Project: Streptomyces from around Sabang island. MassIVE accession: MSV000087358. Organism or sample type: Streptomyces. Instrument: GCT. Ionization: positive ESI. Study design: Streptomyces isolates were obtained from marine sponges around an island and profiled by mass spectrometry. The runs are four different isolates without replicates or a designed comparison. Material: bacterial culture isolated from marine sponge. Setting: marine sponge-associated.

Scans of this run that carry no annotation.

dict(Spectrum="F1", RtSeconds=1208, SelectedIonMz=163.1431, peaks=[(91.049, 0.192), (93.060, 0.035), (95.076, 0.048), (103.049, 0.099), (105.067, 1.000), (106.076, 0.035), (107.084, 0.074), (115.051, 0.177), (116.052, 0.045), (117.067, 0.421)])

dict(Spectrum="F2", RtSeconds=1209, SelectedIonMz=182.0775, peaks=[(93.052, 0.234), (96.037, 0.321), (108.083, 0.280), (110.059, 0.750), (120.044, 0.200), (121.062, 0.453), (122.065, 0.266), (136.075, 1.000), (140.072, 0.687), (164.069, 0.627)])

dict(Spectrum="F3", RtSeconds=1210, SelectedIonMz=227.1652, peaks=[(91.049, 0.450), (93.063, 0.400), (95.079, 0.445), (97.030, 0.179), (105.068, 0.270), (107.082, 1.000), (109.098, 0.348), (121.086, 0.337), (123.113, 0.663), (135.082, 0.222)])

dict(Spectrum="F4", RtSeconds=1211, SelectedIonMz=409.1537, peaks=[(108.043, 0.246), (126.053, 0.151), (136.038, 1.000), (137.042, 0.072), (146.025, 0.044), (154.050, 0.079), (164.035, 0.165), (265.081, 0.188), (363.154, 0.033), (391.147, 0.050)])

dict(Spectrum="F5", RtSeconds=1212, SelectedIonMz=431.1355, peaks=[(105.063, 0.014), (108.037, 0.014), (120.044, 0.014), (268.114, 0.240), (269.116, 0.021), (287.065, 0.044), (403.142, 0.061), (415.182, 0.014), (429.346, 0.061), (431.141, 1.000)])

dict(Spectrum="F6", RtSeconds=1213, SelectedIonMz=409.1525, peaks=[(108.042, 0.249), (126.053, 0.120), (136.038, 1.000), (137.041, 0.055), (146.023, 0.055), (154.050, 0.051), (164.034, 0.101), (265.080, 0.118), (363.153, 0.022), (391.150, 0.030)])

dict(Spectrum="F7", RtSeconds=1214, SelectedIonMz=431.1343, peaks=[(268.114, 1.000), (269.112, 0.059), (287.064, 0.171), (301.230, 0.049), (353.157, 0.047), (403.148, 0.353), (412.187, 0.048), (428.349, 0.121), (429.233, 0.083), (429.352, 0.119)])

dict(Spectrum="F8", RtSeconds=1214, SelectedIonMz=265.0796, peaks=[(108.048, 1.000), (109.075, 0.417), (110.057, 0.294), (119.067, 0.289), (120.042, 0.433), (121.066, 0.330), (126.048, 0.474), (135.053, 0.247), (136.040, 0.629), (141.058, 0.253)])

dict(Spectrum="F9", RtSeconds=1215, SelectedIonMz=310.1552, peaks=[(91.047, 1.000), (104.998, 0.609), (105.072, 0.569), (136.977, 0.500), (144.043, 0.569), (265.107, 0.581), (283.126, 0.855), (291.113, 0.609), (293.103, 0.822), (301.119, 0.468)])

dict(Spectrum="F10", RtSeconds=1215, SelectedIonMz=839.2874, peaks=[(268.112, 0.049), (269.114, 0.021), (431.140, 1.000), (432.143, 0.584), (433.148, 0.111), (434.160, 0.022)])

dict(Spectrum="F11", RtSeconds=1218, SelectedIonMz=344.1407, peaks=[(116.040, 0.566), (118.088, 0.720), (265.143, 0.654), (291.197, 0.736), (293.086, 0.511), (297.082, 0.555), (298.087, 0.632), (311.118, 1.000), (325.089, 0.527), (342.174, 0.747)])

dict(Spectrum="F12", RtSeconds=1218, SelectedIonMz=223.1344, peaks=[(105.068, 0.357), (112.022, 0.141), (113.027, 1.000), (117.053, 0.226), (121.079, 0.220), (126.035, 0.182), (133.071, 0.239), (135.090, 0.264), (144.044, 0.245), (163.084, 0.172)])

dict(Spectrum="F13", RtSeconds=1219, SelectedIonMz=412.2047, peaks=[(98.092, 0.067), (108.043, 0.131), (109.045, 0.072), (126.049, 0.069), (130.060, 0.099), (136.038, 0.319), (137.040, 0.144), (266.085, 0.084), (277.141, 0.207), (412.206, 1.000)])

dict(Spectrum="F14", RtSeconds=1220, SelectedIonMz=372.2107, peaks=[(105.066, 0.384), (120.043, 0.654), (130.064, 0.583), (144.044, 1.000), (292.999, 0.443), (293.157, 0.822), (313.148, 0.341), (352.141, 0.268), (353.153, 0.263), (370.212, 0.348)])

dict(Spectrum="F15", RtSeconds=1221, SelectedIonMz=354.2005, peaks=[(108.040, 0.226), (117.067, 0.246), (120.045, 0.640), (135.055, 0.217), (265.161, 0.287), (277.139, 0.436), (293.177, 0.217), (320.221, 1.000), (321.223, 0.623), (354.196, 0.547)])

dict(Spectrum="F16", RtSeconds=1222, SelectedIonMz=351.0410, peaks=[(117.065, 0.042), (120.045, 0.073), (126.053, 0.039), (134.093, 0.279), (263.153, 0.089), (273.150, 0.051), (293.170, 0.039), (319.215, 1.000), (320.217, 0.279), (349.190, 0.234)])

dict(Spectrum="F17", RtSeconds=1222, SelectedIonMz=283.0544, peaks=[(100.071, 0.921), (101.003, 0.528), (105.062, 0.871), (115.048, 0.736), (118.069, 0.601), (120.037, 0.601), (154.064, 0.624), (255.092, 0.534), (266.087, 0.494), (281.169, 1.000)])

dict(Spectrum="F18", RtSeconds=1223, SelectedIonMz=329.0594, peaks=[(115.052, 0.059), (121.027, 0.039), (141.069, 0.090), (169.065, 0.023), (283.060, 1.000), (284.062, 0.194), (296.031, 0.169), (297.040, 0.024), (311.051, 0.281), (312.057, 0.068)])

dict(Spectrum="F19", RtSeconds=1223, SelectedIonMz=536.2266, peaks=[(309.186, 0.055), (310.162, 0.161), (351.050, 0.313), (352.046, 0.096), (359.251, 0.046), (379.096, 0.055), (397.118, 0.153), (533.293, 0.056), (534.321, 0.091), (536.228, 1.000)])

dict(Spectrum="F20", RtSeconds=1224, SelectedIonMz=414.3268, peaks=[(98.096, 0.077), (121.065, 0.045), (282.130, 0.084), (346.113, 0.053), (381.270, 0.039), (395.268, 0.123), (397.179, 0.044), (412.209, 0.151), (412.317, 0.168), (414.330, 1.000)])

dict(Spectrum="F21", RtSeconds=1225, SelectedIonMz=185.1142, peaks=[(91.053, 0.253), (93.061, 0.570), (97.021, 0.392), (99.035, 0.346), (105.067, 0.371), (107.071, 0.232), (109.093, 0.447), (112.027, 0.262), (117.053, 0.561), (126.035, 1.000)])

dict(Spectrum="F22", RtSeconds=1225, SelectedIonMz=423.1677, peaks=[(108.044, 0.148), (126.054, 0.107), (136.038, 1.000), (137.043, 0.094), (154.051, 0.100), (160.041, 0.077), (178.052, 0.075), (261.082, 0.066), (279.096, 0.314), (423.172, 0.074)])

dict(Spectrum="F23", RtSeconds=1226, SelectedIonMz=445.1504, peaks=[(105.060, 0.144), (120.042, 0.361), (268.109, 1.000), (269.112, 0.150), (301.077, 0.385), (367.014, 0.145), (403.043, 0.158), (429.173, 0.164), (431.018, 0.268), (443.234, 0.416)])

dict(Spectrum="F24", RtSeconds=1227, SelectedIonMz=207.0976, peaks=[(91.047, 0.876), (105.069, 1.000), (107.085, 0.467), (109.061, 0.754), (115.060, 0.251), (121.098, 0.446), (123.110, 0.545), (129.066, 0.327), (130.149, 0.603), (135.074, 0.294)])

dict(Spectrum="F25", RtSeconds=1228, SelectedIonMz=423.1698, peaks=[(108.042, 0.151), (126.053, 0.089), (132.042, 0.047), (136.038, 1.000), (137.039, 0.065), (154.050, 0.093), (160.039, 0.068), (178.052, 0.065), (279.097, 0.188), (405.164, 0.044)])

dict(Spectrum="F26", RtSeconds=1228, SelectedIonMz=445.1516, peaks=[(100.999, 0.110), (120.040, 0.221), (130.060, 0.111), (136.037, 0.111), (268.112, 1.000), (269.105, 0.117), (301.080, 0.552), (367.159, 0.234), (427.149, 0.123), (443.222, 0.315)])

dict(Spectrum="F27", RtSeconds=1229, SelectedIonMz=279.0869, peaks=[(128.049, 0.720), (146.060, 0.400), (169.063, 0.452), (177.056, 0.270), (178.069, 0.247), (205.080, 0.909), (251.080, 1.000), (252.087, 0.336), (261.059, 0.419), (262.147, 0.238)])

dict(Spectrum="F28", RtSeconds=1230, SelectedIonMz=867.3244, peaks=[(342.114, 0.059), (358.178, 0.065), (367.202, 0.082), (410.188, 0.065), (423.167, 0.102), (445.161, 1.000), (445.658, 0.059), (446.162, 0.981), (447.182, 0.409), (448.168, 0.081)])

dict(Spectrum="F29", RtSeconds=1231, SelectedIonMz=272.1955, peaks=[(106.059, 0.866), (115.057, 0.836), (117.067, 0.610), (118.066, 1.000), (119.065, 0.374), (120.076, 0.489), (130.067, 0.454), (131.086, 0.368), (132.075, 0.707), (158.095, 0.602)])

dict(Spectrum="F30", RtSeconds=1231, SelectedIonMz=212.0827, peaks=[(91.049, 0.060), (102.027, 0.076), (113.035, 0.326), (114.035, 0.112), (115.050, 0.356), (130.039, 0.142), (140.048, 1.000), (141.050, 0.199), (167.057, 0.119), (185.070, 0.078)])

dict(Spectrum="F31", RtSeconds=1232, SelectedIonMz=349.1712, peaks=[(106.065, 0.108), (120.042, 0.249), (132.048, 0.152), (147.053, 0.516), (158.090, 0.087), (249.086, 0.146), (250.085, 0.080), (272.198, 1.000), (273.195, 0.199), (347.210, 0.308)])

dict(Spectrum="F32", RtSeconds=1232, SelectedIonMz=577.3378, peaks=[(110.069, 0.337), (122.072, 0.238), (123.077, 0.498), (124.084, 0.291), (277.214, 0.108), (281.105, 0.184), (283.129, 0.145), (559.327, 0.752), (560.336, 0.224), (577.333, 1.000)])

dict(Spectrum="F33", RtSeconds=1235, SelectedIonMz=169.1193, peaks=[(92.943, 0.321), (93.048, 0.453), (96.043, 0.377), (98.052, 0.462), (106.077, 0.472), (109.085, 0.368), (115.051, 0.358), (126.053, 1.000), (135.063, 0.509), (141.125, 0.415)])

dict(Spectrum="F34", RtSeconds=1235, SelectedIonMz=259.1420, peaks=[(91.053, 0.066), (103.048, 0.165), (105.061, 0.055), (107.064, 0.122), (108.070, 0.044), (121.064, 0.339), (122.077, 0.083), (135.090, 0.229), (201.106, 0.061), (259.142, 1.000)])

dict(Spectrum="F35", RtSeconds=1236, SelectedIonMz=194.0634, peaks=[(91.048, 0.608), (93.070, 0.472), (94.056, 0.356), (95.074, 0.335), (97.007, 0.513), (107.079, 0.724), (115.063, 0.371), (121.073, 0.564), (125.012, 0.273), (135.112, 1.000)])

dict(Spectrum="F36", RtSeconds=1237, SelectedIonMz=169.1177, peaks=[(96.037, 0.304), (105.064, 0.304), (112.019, 0.316), (115.047, 0.367), (116.052, 0.279), (120.049, 0.272), (126.052, 1.000), (133.049, 0.392), (141.122, 0.335), (150.044, 0.361)])

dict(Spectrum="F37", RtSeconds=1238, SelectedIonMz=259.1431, peaks=[(91.050, 0.091), (103.053, 0.166), (105.062, 0.047), (107.062, 0.092), (108.066, 0.065), (119.057, 0.056), (121.063, 0.306), (122.079, 0.068), (135.090, 0.215), (259.141, 1.000)])

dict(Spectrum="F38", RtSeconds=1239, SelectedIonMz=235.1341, peaks=[(103.049, 0.399), (105.069, 0.215), (111.079, 0.317), (123.073, 0.331), (128.056, 0.311), (130.067, 1.000), (149.082, 0.267), (154.067, 0.292), (155.068, 0.237), (158.057, 0.256)])

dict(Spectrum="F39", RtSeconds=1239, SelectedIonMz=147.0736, peaks=[(91.049, 1.000), (102.049, 0.111), (105.066, 0.092), (106.070, 0.094), (115.044, 0.224), (119.081, 0.137), (127.052, 0.141), (128.063, 0.132), (129.071, 0.316), (130.067, 0.072)])

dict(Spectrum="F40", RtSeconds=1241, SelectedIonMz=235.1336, peaks=[(91.045, 0.291), (95.080, 0.282), (103.047, 0.378), (109.077, 0.641), (117.050, 0.365), (128.044, 0.322), (130.068, 1.000), (132.043, 0.700), (133.091, 0.272), (154.070, 0.378)])

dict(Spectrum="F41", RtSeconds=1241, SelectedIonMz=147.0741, peaks=[(91.050, 1.000), (92.054, 0.110), (102.037, 0.115), (103.045, 0.091), (115.047, 0.166), (117.061, 0.157), (119.082, 0.119), (126.051, 0.104), (128.059, 0.326), (129.066, 0.200)])

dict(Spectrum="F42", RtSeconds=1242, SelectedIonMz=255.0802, peaks=[(127.053, 0.211), (128.050, 0.415), (140.049, 0.152), (145.064, 0.168), (146.059, 0.133), (153.056, 0.118), (154.065, 1.000), (155.062, 0.532), (181.078, 0.331), (255.077, 0.223)])

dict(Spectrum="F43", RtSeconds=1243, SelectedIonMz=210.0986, peaks=[(89.031, 0.090), (114.083, 0.049), (115.050, 1.000), (116.051, 0.176), (117.056, 0.285), (128.053, 0.054), (140.046, 0.132), (141.059, 0.059), (142.055, 0.089), (168.068, 0.053)])

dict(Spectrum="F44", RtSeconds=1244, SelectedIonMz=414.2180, peaks=[(98.091, 0.036), (121.065, 0.023), (279.154, 0.356), (280.163, 0.054), (282.135, 0.047), (383.247, 0.034), (396.213, 0.026), (412.201, 0.053), (412.324, 0.073), (414.222, 1.000)])

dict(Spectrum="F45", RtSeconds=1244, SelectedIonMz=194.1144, peaks=[(91.050, 1.000), (93.065, 0.519), (107.083, 0.740), (109.051, 0.238), (110.984, 0.876), (116.091, 0.328), (119.083, 0.485), (121.057, 0.362), (133.070, 0.298), (135.110, 0.621)])

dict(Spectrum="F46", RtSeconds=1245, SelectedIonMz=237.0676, peaks=[(91.049, 0.137), (103.051, 0.389), (105.067, 0.123), (109.075, 0.344), (115.031, 0.086), (127.053, 0.089), (128.050, 0.088), (130.063, 1.000), (131.071, 0.094), (158.061, 0.092)])

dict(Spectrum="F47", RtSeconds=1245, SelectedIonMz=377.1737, peaks=[(106.063, 0.145), (117.054, 0.208), (118.066, 0.163), (132.080, 0.512), (134.062, 0.282), (174.134, 0.337), (297.023, 0.268), (299.033, 0.183), (315.113, 0.224), (375.196, 1.000)])

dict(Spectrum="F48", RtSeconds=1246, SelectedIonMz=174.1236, peaks=[(77.000, 0.105), (96.037, 1.000), (102.969, 0.169), (115.048, 0.637), (116.010, 0.403), (117.050, 0.693), (128.112, 0.387), (130.057, 0.895), (146.143, 0.226)])

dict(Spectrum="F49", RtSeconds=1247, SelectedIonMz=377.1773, peaks=[(105.068, 0.439), (118.063, 0.559), (120.044, 0.707), (130.062, 0.315), (132.079, 0.555), (134.055, 0.727), (174.128, 0.420), (316.127, 0.266), (360.185, 0.291), (375.201, 1.000)])

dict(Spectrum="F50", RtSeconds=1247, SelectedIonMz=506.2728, peaks=[(120.042, 0.038), (158.096, 0.038), (279.152, 0.081), (329.197, 0.115), (330.195, 0.031), (434.182, 0.038), (476.227, 0.073), (490.237, 0.040), (504.201, 0.039), (506.279, 1.000)])

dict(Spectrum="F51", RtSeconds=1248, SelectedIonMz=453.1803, peaks=[(93.055, 0.352), (120.039, 0.936), (130.059, 0.566), (152.069, 0.344), (180.076, 0.339), (277.090, 1.000), (281.109, 0.448), (309.110, 0.687), (377.177, 0.356), (451.239, 0.528)])

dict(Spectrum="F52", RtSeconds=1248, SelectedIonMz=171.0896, peaks=[(103.054, 0.870), (104.046, 0.554), (106.065, 0.522), (108.923, 0.348), (115.049, 0.424), (116.056, 0.674), (123.089, 0.478), (144.084, 0.478), (145.084, 0.652), (171.090, 1.000)])

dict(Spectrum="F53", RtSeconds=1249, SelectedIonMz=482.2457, peaks=[(136.041, 0.036), (265.082, 0.053), (285.179, 0.116), (420.249, 1.000), (421.254, 0.247), (422.247, 0.035), (480.207, 0.037), (482.252, 0.245)])

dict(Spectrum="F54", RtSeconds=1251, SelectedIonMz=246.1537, peaks=[(103.050, 0.114), (104.047, 0.051), (105.064, 0.145), (106.063, 0.054), (107.080, 0.060), (115.046, 0.062), (120.042, 1.000), (121.050, 0.080), (123.096, 0.053), (126.049, 0.064)])

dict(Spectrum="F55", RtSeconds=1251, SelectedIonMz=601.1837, peaks=[(120.040, 0.049), (293.170, 0.059), (312.151, 0.118), (316.125, 0.023), (325.178, 0.023), (343.169, 0.029), (540.275, 0.023), (598.285, 0.030), (599.291, 0.062), (601.188, 1.000)])

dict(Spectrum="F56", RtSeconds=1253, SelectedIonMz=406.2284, peaks=[(97.059, 0.509), (120.043, 1.000), (121.065, 0.462), (129.062, 0.412), (144.074, 0.576), (159.107, 0.437), (174.122, 0.563), (347.249, 0.433), (387.210, 0.782), (404.302, 0.538)])

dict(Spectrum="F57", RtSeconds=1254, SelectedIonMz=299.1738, peaks=[(91.044, 0.302), (121.070, 1.000), (122.085, 0.622), (130.059, 0.251), (133.097, 0.269), (135.087, 0.471), (147.054, 0.233), (257.133, 0.420), (282.159, 0.308), (297.163, 0.550)])

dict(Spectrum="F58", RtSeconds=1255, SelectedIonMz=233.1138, peaks=[(91.043, 0.039), (92.044, 0.065), (109.009, 1.000), (110.011, 0.106), (111.006, 0.049), (118.051, 0.153), (124.019, 0.568), (125.022, 0.045), (151.032, 0.956), (152.036, 0.097)])

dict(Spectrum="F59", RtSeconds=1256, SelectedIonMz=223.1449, peaks=[(94.059, 0.238), (107.059, 0.187), (112.019, 0.166), (113.027, 0.269), (121.074, 1.000), (122.081, 0.274), (133.075, 0.157), (134.081, 0.309), (135.090, 0.353), (144.045, 0.210)])

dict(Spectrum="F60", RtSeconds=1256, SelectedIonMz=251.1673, peaks=[(91.047, 0.685), (95.079, 0.819), (103.054, 0.953), (105.067, 1.000), (107.046, 0.638), (108.062, 0.425), (109.107, 0.488), (117.063, 0.685), (121.068, 0.520), (135.082, 0.480)])

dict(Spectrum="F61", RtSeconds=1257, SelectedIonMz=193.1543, peaks=[(91.049, 0.483), (93.065, 0.412), (95.080, 0.274), (101.061, 0.098), (105.070, 0.451), (107.083, 1.000), (119.079, 0.095), (121.096, 0.088), (123.110, 0.076), (135.116, 0.737)])

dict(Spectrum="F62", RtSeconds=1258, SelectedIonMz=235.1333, peaks=[(103.049, 0.054), (105.063, 0.042), (109.010, 1.000), (110.012, 0.146), (118.049, 0.227), (124.019, 0.491), (130.061, 0.085), (151.031, 0.842), (152.033, 0.096), (233.113, 0.088)])

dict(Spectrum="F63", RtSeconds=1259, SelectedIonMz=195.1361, peaks=[(91.048, 0.534), (93.065, 0.553), (95.081, 0.559), (105.068, 0.566), (107.084, 1.000), (108.086, 0.136), (119.084, 0.178), (121.091, 0.130), (133.096, 0.186), (135.115, 0.849)])

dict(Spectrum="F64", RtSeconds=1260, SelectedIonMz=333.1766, peaks=[(105.070, 0.261), (120.039, 0.638), (130.062, 0.151), (136.056, 0.132), (142.070, 0.213), (257.100, 0.166), (271.113, 0.132), (317.181, 0.169), (331.206, 0.321), (333.179, 1.000)])

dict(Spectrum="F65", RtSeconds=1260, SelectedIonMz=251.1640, peaks=[(93.067, 0.396), (94.064, 0.290), (105.072, 0.314), (109.100, 0.208), (115.041, 0.246), (121.064, 0.488), (123.008, 0.334), (125.088, 0.222), (249.146, 0.515), (251.161, 1.000)])

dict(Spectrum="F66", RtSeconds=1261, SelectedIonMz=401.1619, peaks=[(120.041, 0.299), (121.063, 0.107), (145.100, 0.083), (339.130, 0.126), (355.212, 0.125), (383.160, 0.308), (385.171, 0.088), (398.340, 0.088), (399.226, 0.111), (399.342, 1.000)])

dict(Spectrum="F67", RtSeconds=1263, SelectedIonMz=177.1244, peaks=[(91.049, 0.060), (100.075, 0.114), (100.999, 1.000), (103.050, 0.106), (105.072, 0.082), (115.070, 0.046), (116.001, 0.102), (117.052, 0.072), (119.061, 0.041), (167.008, 0.044)])

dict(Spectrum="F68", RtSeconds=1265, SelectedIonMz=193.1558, peaks=[(91.048, 0.867), (93.067, 0.285), (105.068, 0.474), (107.081, 1.000), (109.081, 0.110), (117.065, 0.112), (119.049, 0.293), (121.060, 0.140), (133.100, 0.191), (135.114, 0.417)])

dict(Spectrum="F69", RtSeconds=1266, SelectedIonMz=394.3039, peaks=[(98.093, 0.165), (105.067, 0.055), (106.065, 0.022), (107.080, 0.030), (109.096, 0.029), (120.043, 0.196), (121.041, 0.044), (136.070, 0.020), (374.236, 0.019), (394.309, 1.000)])

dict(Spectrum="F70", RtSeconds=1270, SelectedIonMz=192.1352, peaks=[(91.048, 0.394), (92.054, 0.039), (100.071, 0.051), (103.053, 0.026), (119.047, 1.000), (120.050, 0.105)])

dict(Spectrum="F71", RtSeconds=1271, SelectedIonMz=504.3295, peaks=[(117.058, 0.143), (118.063, 0.457), (132.078, 0.905), (133.082, 0.204), (144.083, 0.217), (145.088, 0.199), (174.129, 1.000), (331.210, 0.441), (342.149, 0.365), (504.329, 0.638)])

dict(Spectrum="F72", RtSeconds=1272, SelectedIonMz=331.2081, peaks=[(91.046, 0.102), (115.051, 0.123), (120.041, 0.248), (130.063, 0.843), (143.067, 0.104), (156.082, 0.089), (301.153, 0.167), (315.191, 0.092), (329.163, 0.292), (331.211, 1.000)])

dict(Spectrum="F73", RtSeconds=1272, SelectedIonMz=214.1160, peaks=[(91.051, 0.177), (109.071, 0.222), (113.060, 0.409), (115.053, 0.320), (116.052, 0.250), (118.038, 0.287), (119.040, 0.135), (120.042, 1.000), (130.050, 0.145), (131.051, 0.181)])

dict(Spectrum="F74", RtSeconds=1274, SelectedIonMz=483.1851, peaks=[(102.049, 0.095), (108.044, 0.148), (113.059, 1.000), (120.039, 0.175), (126.052, 0.139), (136.037, 0.715), (164.028, 0.113), (265.082, 0.226), (283.096, 0.184), (481.271, 0.078)])

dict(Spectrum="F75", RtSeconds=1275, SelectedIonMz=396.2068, peaks=[(91.049, 0.127), (98.092, 1.000), (107.085, 0.129), (120.041, 0.387), (126.129, 0.158), (132.075, 0.300), (319.080, 0.169), (319.198, 0.167), (332.209, 0.133), (394.305, 0.932)])

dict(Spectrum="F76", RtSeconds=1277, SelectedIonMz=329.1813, peaks=[(105.065, 1.000), (107.069, 0.827), (117.068, 0.745), (119.082, 0.587), (133.098, 0.617), (275.193, 0.724), (285.169, 0.551), (291.203, 0.602), (293.206, 0.709), (300.168, 0.587)])

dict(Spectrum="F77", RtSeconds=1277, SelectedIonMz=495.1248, peaks=[(120.040, 0.572), (130.058, 0.168), (146.057, 0.286), (295.086, 0.215), (351.113, 0.191), (434.270, 0.159), (464.248, 0.188), (492.375, 0.250), (493.321, 1.000), (493.452, 0.215)])

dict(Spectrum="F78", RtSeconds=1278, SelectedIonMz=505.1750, peaks=[(118.063, 0.513), (120.042, 0.395), (132.077, 1.000), (174.132, 0.470), (272.195, 0.315), (305.074, 0.280), (331.219, 0.360), (342.151, 0.453), (427.240, 0.391), (503.213, 0.294)])

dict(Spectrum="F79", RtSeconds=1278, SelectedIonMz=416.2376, peaks=[(92.043, 0.044), (94.062, 0.048), (105.067, 0.325), (120.042, 1.000), (121.055, 0.069), (130.063, 0.069), (136.077, 0.064), (396.318, 0.059), (414.334, 0.743), (416.232, 0.058)])

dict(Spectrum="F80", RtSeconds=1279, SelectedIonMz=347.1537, peaks=[(104.047, 0.095), (120.042, 0.167), (129.043, 0.153), (130.029, 0.264), (131.057, 0.480), (132.044, 0.862), (147.055, 1.000), (148.053, 0.135), (187.054, 0.117), (329.150, 0.381)])

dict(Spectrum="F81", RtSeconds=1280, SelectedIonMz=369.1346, peaks=[(105.069, 0.240), (120.040, 0.262), (137.063, 0.116), (144.082, 0.207), (292.993, 0.257), (341.202, 0.104), (351.130, 1.000), (352.144, 0.177), (355.217, 0.110), (367.223, 0.836)])

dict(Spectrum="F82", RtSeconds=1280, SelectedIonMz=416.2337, peaks=[(94.061, 0.057), (103.054, 0.054), (105.066, 0.186), (120.042, 1.000), (121.045, 0.094), (130.063, 0.203), (131.070, 0.094), (133.066, 0.085), (380.219, 0.060), (414.334, 0.667)])

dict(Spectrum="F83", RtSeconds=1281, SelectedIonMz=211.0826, peaks=[(114.081, 0.057), (115.052, 1.000), (116.057, 0.152), (121.071, 0.092), (122.079, 0.043), (140.047, 0.262), (141.052, 0.084), (142.065, 0.038), (168.065, 0.038), (169.075, 0.077)])

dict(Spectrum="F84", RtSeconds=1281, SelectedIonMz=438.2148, peaks=[(109.061, 0.289), (120.043, 1.000), (122.060, 0.298), (136.036, 0.757), (303.155, 0.406), (319.106, 0.304), (361.156, 0.309), (391.159, 0.306), (409.173, 0.417), (436.264, 0.591)])

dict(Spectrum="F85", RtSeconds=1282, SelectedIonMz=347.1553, peaks=[(104.047, 0.110), (120.043, 0.160), (129.042, 0.129), (130.029, 0.259), (131.058, 0.533), (132.044, 0.957), (147.055, 1.000), (148.051, 0.096), (187.052, 0.097), (329.149, 0.289)])

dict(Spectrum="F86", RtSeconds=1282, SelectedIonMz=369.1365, peaks=[(105.068, 0.095), (117.089, 0.132), (291.139, 0.089), (292.997, 0.086), (350.175, 0.086), (351.131, 1.000), (352.132, 0.128), (352.240, 0.124), (355.217, 0.250), (367.218, 0.345)])

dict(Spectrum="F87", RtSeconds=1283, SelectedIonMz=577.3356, peaks=[(110.071, 0.299), (122.069, 0.176), (123.075, 0.264), (124.083, 0.336), (281.109, 0.112), (283.122, 0.160), (305.170, 0.318), (559.330, 1.000), (560.334, 0.260), (577.333, 0.367)])

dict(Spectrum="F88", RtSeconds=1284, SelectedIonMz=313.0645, peaks=[(91.050, 0.144), (100.998, 0.157), (107.082, 0.156), (123.001, 0.168), (124.012, 0.126), (128.064, 0.136), (269.117, 0.149), (294.109, 0.146), (298.049, 1.000), (299.043, 0.307)])

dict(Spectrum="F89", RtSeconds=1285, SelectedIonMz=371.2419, peaks=[(325.170, 0.039), (326.175, 0.043), (339.184, 0.258), (340.193, 0.373), (341.199, 0.277), (342.201, 0.053), (353.250, 0.022), (355.215, 1.000), (356.221, 0.397), (357.223, 0.061)])

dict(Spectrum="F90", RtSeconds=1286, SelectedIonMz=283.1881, peaks=[(91.050, 0.605), (93.062, 0.236), (95.079, 0.258), (105.066, 0.896), (107.086, 0.375), (115.058, 0.286), (117.071, 0.326), (119.083, 0.570), (131.081, 0.427), (147.113, 1.000)])

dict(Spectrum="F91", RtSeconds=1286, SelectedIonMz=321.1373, peaks=[(103.056, 0.313), (105.070, 0.245), (106.070, 0.340), (110.055, 0.410), (120.042, 1.000), (261.187, 0.239), (287.199, 0.340), (301.128, 0.247), (305.163, 0.348), (319.187, 0.253)])

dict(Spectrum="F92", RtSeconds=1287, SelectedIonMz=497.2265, peaks=[(102.048, 0.239), (108.044, 0.223), (120.043, 0.661), (126.053, 0.140), (136.037, 1.000), (146.056, 0.141), (265.080, 0.788), (277.081, 0.136), (283.089, 0.442), (387.180, 0.133)])

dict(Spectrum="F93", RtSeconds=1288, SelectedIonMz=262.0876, peaks=[(97.005, 0.029), (99.023, 0.135), (113.029, 0.035), (126.035, 1.000), (127.037, 0.083), (128.033, 0.028), (262.089, 0.243)])

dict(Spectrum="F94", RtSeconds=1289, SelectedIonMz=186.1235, peaks=[(91.051, 0.265), (110.067, 0.213), (115.052, 1.000), (117.058, 0.689), (118.064, 0.266), (126.034, 0.333), (128.052, 0.275), (130.060, 0.608), (143.075, 0.493), (144.077, 0.341)])

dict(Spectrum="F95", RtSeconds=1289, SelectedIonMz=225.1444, peaks=[(91.048, 0.542), (97.068, 0.507), (105.062, 0.921), (107.055, 0.581), (110.057, 0.734), (121.053, 0.571), (122.062, 1.000), (125.006, 0.557), (131.063, 0.547), (136.111, 0.951)])

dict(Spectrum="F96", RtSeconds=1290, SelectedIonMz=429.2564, peaks=[(105.077, 0.047), (120.043, 0.079), (126.034, 0.046), (307.138, 0.046), (316.172, 0.081), (351.164, 0.051), (411.268, 0.172), (412.272, 0.048), (427.248, 0.254), (429.259, 1.000)])

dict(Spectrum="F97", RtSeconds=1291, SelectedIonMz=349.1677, peaks=[(104.046, 0.081), (120.046, 0.203), (130.033, 0.114), (131.059, 0.106), (132.047, 0.448), (147.055, 1.000), (148.051, 0.160), (249.084, 0.182), (329.145, 0.105), (347.160, 0.601)])

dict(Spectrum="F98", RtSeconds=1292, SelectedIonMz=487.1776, peaks=[(120.041, 1.000), (126.035, 0.193), (262.088, 0.309), (287.084, 0.195), (324.138, 0.892), (329.085, 0.192), (349.192, 0.221), (351.212, 0.208), (484.280, 0.286), (485.247, 0.701)])

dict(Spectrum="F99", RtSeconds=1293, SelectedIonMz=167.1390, peaks=[(93.065, 0.313), (102.037, 0.313), (105.074, 0.306), (106.071, 1.000), (107.068, 0.418), (108.030, 0.455), (109.094, 0.492), (121.075, 0.716), (122.058, 0.657), (150.105, 0.328)])

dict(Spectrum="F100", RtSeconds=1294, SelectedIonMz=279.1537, peaks=[(105.065, 0.079), (107.028, 0.042), (107.085, 0.052), (118.070, 0.046), (119.103, 0.034), (120.045, 0.143), (128.104, 0.034), (131.084, 0.046), (277.171, 0.064), (279.154, 1.000)])
